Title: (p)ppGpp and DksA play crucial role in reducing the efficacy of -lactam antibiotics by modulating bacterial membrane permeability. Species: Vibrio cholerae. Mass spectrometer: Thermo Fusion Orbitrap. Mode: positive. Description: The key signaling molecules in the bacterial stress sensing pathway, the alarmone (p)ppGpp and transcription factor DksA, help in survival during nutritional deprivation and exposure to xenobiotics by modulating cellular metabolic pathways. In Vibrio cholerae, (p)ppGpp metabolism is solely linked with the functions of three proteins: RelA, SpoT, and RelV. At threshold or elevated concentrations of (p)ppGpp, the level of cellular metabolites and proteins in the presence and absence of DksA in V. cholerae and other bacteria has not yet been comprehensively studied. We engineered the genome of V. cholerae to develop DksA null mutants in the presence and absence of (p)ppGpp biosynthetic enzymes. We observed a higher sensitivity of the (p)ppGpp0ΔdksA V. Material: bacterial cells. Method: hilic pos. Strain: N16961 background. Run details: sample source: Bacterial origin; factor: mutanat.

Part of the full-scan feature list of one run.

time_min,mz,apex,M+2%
20.28,548.5358,5.0e3,-
20.31,304.7480,7.0e3,-
20.31,834.2390,6.1e3,-
20.31,564.3379,4.5e3,-
20.34,656.5826,9.6e3,-
20.34,702.5364,6.1e3,-
20.34,269.8137,5.7e3,-
20.34,562.6272,5.5e3,-
20.34,461.0568,4.5e3,-
20.34,560.6297,4.2e3,-
20.37,215.2231,6.0e3,-
20.37,394.3468,5.6e3,-
20.37,200.1839,4.9e3,-
20.40,390.6600,8.1e3,-
20.40,246.7896,6.4e3,-
20.40,628.4991,5.1e3,-
20.40,101.0962,4.7e3,-
20.40,907.2600,4.4e3,-
20.43,258.2792,2.7e4,-
20.43,242.7948,2.2e4,-
20.43,316.7274,1.6e4,-
20.43,398.6731,1.1e4,-
20.43,195.1228,6.7e3,-
20.43,474.6030,6.4e3,-
20.43,677.5116,5.7e3,-
20.43,540.5177,5.3e3,-
20.43,442.6550,4.3e3,-
20.46,832.2405,1.1e4,-
20.46,532.5616,6.5e3,-
20.46,408.7230,6.0e3,-
20.46,434.6419,4.9e3,-
20.46,230.2479,4.3e3,-
20.49,534.5590,6.2e3,-
20.52,318.7248,1.7e4,-
20.52,249.1962,8.0e3,-
20.52,378.6809,7.3e3,-
20.52,510.5799,4.8e3,-
20.52,557.5541,4.5e3,-
20.55,268.2384,1.2e4,-
20.55,392.6579,9.9e3,-
20.55,684.6138,6.6e3,-
20.55,906.2593,5.5e3,-
20.55,361.9814,5.4e3,-
20.55,99.0806,5.4e3,-
20.55,290.2771,4.9e3,-
20.58,334.1122,1.7e4,-
20.58,558.5854,5.5e3,-
20.58,500.6270,5.4e3,-
20.58,448.6187,4.5e3,-
20.61,382.6988,1.0e4,-
20.61,458.6290,8.0e3,-
20.61,72.0809,4.7e3,-
20.64,254.2227,3.0e4,-
20.64,226.8208,1.4e4,-
20.64,247.1805,1.3e4,-
20.64,227.2118,7.4e3,-
20.64,382.2215,7.2e3,-
20.67,90.0551,4.8e3,-
20.70,302.7507,1.4e4,-
20.70,374.6860,8.5e3,-
20.70,343.7463,5.6e3,-
20.70,327.0082,4.5e3,-
20.73,240.2070,2.3e4,-
20.73,213.1961,1.1e4,-
20.73,200.1839,5.2e3,-
20.76,209.2012,5.7e3,-
20.76,372.7462,5.1e3,-
20.76,512.4160,5.1e3,-
20.76,133.0860,4.7e3,-
20.76,237.1962,4.4e3,-
20.78,644.4685,4.3e3,-
20.81,269.2112,5.1e3,-
20.81,388.7315,4.3e3,-
20.84,226.1914,4.0e4,-
20.84,158.0965,6.6e3,-
20.90,703.4218,5.4e3,-
20.90,583.5103,4.4e3,-
20.93,171.1492,4.8e4,-
20.93,212.1183,8.7e3,-
20.93,329.7646,5.4e3,-
20.93,314.7988,5.1e3,-
20.93,342.6830,4.6e3,-
20.96,185.1649,1.7e4,-
20.96,182.1903,1.2e4,-
20.96,83.0857,5.5e3,-
20.96,556.4421,5.4e3,-
20.96,139.0754,4.9e3,-
20.96,330.9487,4.2e3,-
20.99,293.1959,4.3e3,-
21.02,215.1254,5.8e3,-
21.02,480.2806,5.0e3,-
21.02,115.0870,4.8e3,-
21.02,276.1958,4.6e3,-
21.05,230.8101,5.2e3,-
21.05,388.7315,4.4e3,-
21.08,157.1336,5.4e3,-
21.08,794.7230,5.3e3,-
21.08,347.3159,4.8e3,-
21.11,141.9129,5.1e3,-
21.11,631.4871,5.0e3,-
21.11,627.4926,4.8e3,-
21.11,649.4585,4.5e3,-
21.11,557.5543,4.4e3,-
21.11,345.2691,4.3e3,-
21.11,191.1179,4.2e3,-
21.14,212.1757,1.8e4,-
21.14,206.1540,6.4e3,-
21.14,464.6613,5.4e3,-
21.14,274.2460,4.4e3,-
21.14,308.2333,4.3e3,-
21.17,159.1128,4.7e3,-
21.17,390.7289,4.3e3,-
21.20,203.0811,5.7e3,-
21.20,898.7860,4.2e3,-
21.23,155.1543,7.3e3,-
21.23,538.1627,5.5e3,-
21.23,192.1747,5.3e3,-
21.23,392.2878,5.0e3,-
21.23,705.4194,4.7e3,-
21.26,425.6630,4.9e3,-
21.26,367.7048,4.4e3,-
21.29,203.0855,8.0e3,-
21.29,197.8733,6.7e3,-
21.29,770.3041,6.1e3,-
21.29,246.1602,5.7e3,-
21.29,290.2690,5.4e3,-
21.29,134.0635,5.1e3,-
21.29,179.1262,4.3e3,-
21.32,403.6970,5.0e3,-
21.32,532.5324,4.6e3,-
21.35,735.3699,6.2e3,-
21.35,144.1213,4.5e3,-
21.35,453.1674,4.5e3,-
21.38,494.5660,5.2e3,-
21.38,795.3255,4.7e3,-
21.38,361.9815,4.6e3,-
21.41,192.1383,1.5e4,-
21.41,555.5568,7.2e3,-
21.41,198.1601,5.4e3,-
21.41,364.3423,4.4e3,-
21.44,659.4401,7.7e3,-
21.44,606.4653,6.1e3,-
21.44,712.3455,5.3e3,-
21.44,232.1445,5.0e3,-
21.44,378.6810,4.4e3,-
21.44,190.8233,4.2e3,-
21.46,760.2203,5.6e3,-
21.46,221.1384,4.3e3,-
21.49,382.2214,5.0e3,-
21.52,178.1227,3.1e4,-
21.52,614.4499,5.4e3,-
21.52,586.4968,5.2e3,-
21.55,674.4062,5.6e3,-
21.55,293.1960,4.9e3,-
21.55,329.1726,4.9e3,-
21.58,450.6104,6.4e3,-
21.58,663.4353,5.5e3,-
21.61,481.6243,6.2e3,-
21.61,871.4806,5.5e3,-
21.61,191.1040,5.4e3,-
21.61,717.3987,4.8e3,-
21.61,306.3004,4.5e3,-
21.61,390.7289,4.4e3,-
21.61,230.8101,4.2e3,-
21.64,647.4608,8.5e3,-
21.64,101.1075,6.0e3,-
21.64,99.1170,5.8e3,-
21.64,766.3096,5.5e3,-
21.67,137.1074,4.2e3,-
21.70,226.1591,5.4e3,-
21.76,627.4924,5.8e3,-
21.76,364.3423,5.1e3,-
21.76,705.4195,4.9e3,-
21.76,512.5638,4.9e3,-
21.79,403.6971,4.9e3,-
21.79,240.8662,4.8e3,-
21.79,557.5543,4.2e3,-
21.82,494.5661,4.7e3,-
21.85,184.1445,3.6e4,-
21.85,331.7618,4.7e3,-
21.85,698.3688,4.4e3,-
21.88,112.0758,5.4e3,-
21.88,347.3159,4.8e3,-
21.91,178.1339,8.9e3,-
21.91,89.0599,4.9e3,-
21.91,221.1384,4.3e3,-
21.94,511.1943,4.8e3,-
21.97,702.4130,5.2e3,-
21.97,953.2010,4.9e3,-
21.97,306.2720,4.9e3,-
21.97,151.0965,4.8e3,-
22.00,143.1180,4.9e4,-
22.00,394.3468,5.3e3,-
22.00,217.1071,4.7e3,-
22.03,141.9129,5.6e3,-
22.03,764.3488,5.0e3,-
22.03,988.1073,4.4e3,-
22.06,523.6009,6.8e3,-
22.06,933.3081,4.5e3,-
22.06,703.4218,4.5e3,-
22.09,330.9487,4.7e3,-
22.09,407.6917,4.4e3,-
22.11,972.1333,5.2e3,-
22.11,532.5325,4.9e3,-
22.11,425.6633,4.4e3,-
22.14,306.3003,5.1e3,-
22.14,153.1274,4.8e3,-
22.14,185.1478,4.8e3,-
22.14,257.2476,4.2e3,-
22.17,128.1435,1.6e4,-
22.17,779.8495,4.9e3,-
22.17,299.0541,4.4e3,-
22.17,894.4078,4.2e3,-
22.20,329.7646,5.6e3,-
22.20,978.1255,5.0e3,-
22.20,218.1540,4.6e3,-
22.20,215.2231,4.5e3,-
22.20,451.1730,4.4e3,-
22.23,293.1960,4.6e3,-
22.23,388.7315,4.6e3,-
22.23,849.5899,4.2e3,-
22.26,382.6699,5.5e3,-
22.26,141.9129,5.3e3,-
22.29,403.6971,4.2e3,-
22.32,888.4155,5.2e3,-
22.32,712.3454,5.1e3,-
22.32,371.1015,4.3e3,-
22.35,134.0635,6.2e3,-
22.38,760.2199,4.9e3,-
22.38,372.3191,4.6e3,-
22.38,967.1777,4.4e3,-
22.41,886.4938,6.0e3,-
22.41,286.2378,4.5e3,-
22.41,954.2376,4.4e3,-
22.44,129.1023,6.7e3,-
22.44,682.4872,5.3e3,-
22.47,361.9816,5.0e3,-
22.47,159.1129,4.3e3,-
22.50,524.5436,5.0e3,-
22.50,73.0762,4.9e3,-
22.53,703.4219,5.0e3,-
22.53,805.7343,4.8e3,-
22.56,171.1492,4.4e4,-
22.56,414.2153,3.0e4,-
22.56,473.2649,1.1e4,-
22.56,551.6320,5.3e3,-
22.56,819.3627,4.5e3,-
22.56,532.5327,4.4e3,-
22.56,322.1804,4.3e3,-
22.56,136.0758,4.3e3,-
22.56,985.1494,4.2e3,-
22.56,524.3068,4.2e3,-
22.59,511.1943,6.1e3,-
22.59,306.2721,5.6e3,-
22.59,960.1536,4.7e3,-
22.59,133.0860,4.6e3,-
22.62,137.9436,5.3e3,-
22.62,200.1839,4.5e3,-
22.65,153.1275,4.7e3,-
22.65,735.3696,4.3e3,-
22.68,860.5339,7.2e3,-
22.68,329.1726,6.2e3,-
22.68,897.4375,5.3e3,-
22.68,190.8233,5.0e3,-
22.71,902.3926,4.3e3,-
22.73,131.1180,4.5e3,-
22.73,204.9276,4.3e3,-
